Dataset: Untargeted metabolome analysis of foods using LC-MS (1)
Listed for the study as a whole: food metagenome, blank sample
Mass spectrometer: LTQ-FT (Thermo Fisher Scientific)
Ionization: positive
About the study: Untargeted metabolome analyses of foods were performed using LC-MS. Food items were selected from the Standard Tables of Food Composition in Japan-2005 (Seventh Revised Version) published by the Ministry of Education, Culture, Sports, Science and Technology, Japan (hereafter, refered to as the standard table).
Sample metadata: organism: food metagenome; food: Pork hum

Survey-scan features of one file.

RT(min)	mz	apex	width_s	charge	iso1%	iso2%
64.93	681.302	1.5e4	15	-	-	-
64.96	474.280	1.5e4	53	-	-	-
64.99	1029.525	1.2e5	19	1	56	25
64.99	1073.560	3.1e4	26	1	52	-
65.04	935.499	5.5e4	9	-	-	-
65.04	496.750	3.6e4	18	-	-	-
65.04	502.349	2.2e4	15	-	-	-
65.04	388.305	1.4e4	26	-	-	-
65.08	931.542	1.7e5	14	-	-	-
65.08	476.278	6.4e4	15	-	-	-
65.08	955.488	5.3e4	26	-	-	-
65.08	940.474	4.2e4	11	2	108	-
65.08	932.986	3.2e4	15	-	-	-
65.08	504.733	2.4e4	9	-	-	-
65.08	371.280	1.4e4	17	-	-	-
65.08	341.252	1.3e4	13	-	-	-
65.12	737.482	1.1e5	18	1	47	-
65.12	749.446	7.3e4	16	1	49	-
65.12	1026.576	6.0e4	18	1	68	-
65.12	967.422	5.5e4	20	-	-	-
65.16	441.373	1.5e5	27	1	34	-
65.16	962.239	4.8e4	16	-	-	-
65.16	581.383	4.7e4	22	-	-	-
65.16	591.429	3.0e4	15	-	-	-
65.16	617.293	2.1e4	15	-	-	-
65.16	378.248	1.6e4	33	-	-	-
65.18	459.384	7.4e4	22	1	28	-
65.18	500.411	7.3e4	24	1	32	-
65.18	927.527	5.1e4	10	-	-	-
65.18	947.990	4.8e4	9	-	-	-
65.18	955.966	2.2e4	13	-	-	-
65.21	423.362	9.5e4	24	1	45	-
65.24	482.400	4.6e4	19	-	-	-
65.24	941.502	2.1e4	18	-	-	-
65.24	214.180	1.9e4	22	-	-	-
65.26	967.406	5.5e4	15	-	-	-
65.26	560.320	2.7e4	18	-	-	-
65.26	520.245	2.7e4	14	-	-	-
65.30	942.700	2.8e4	21	-	-	-
65.33	562.951	5.3e4	29	-	-	-
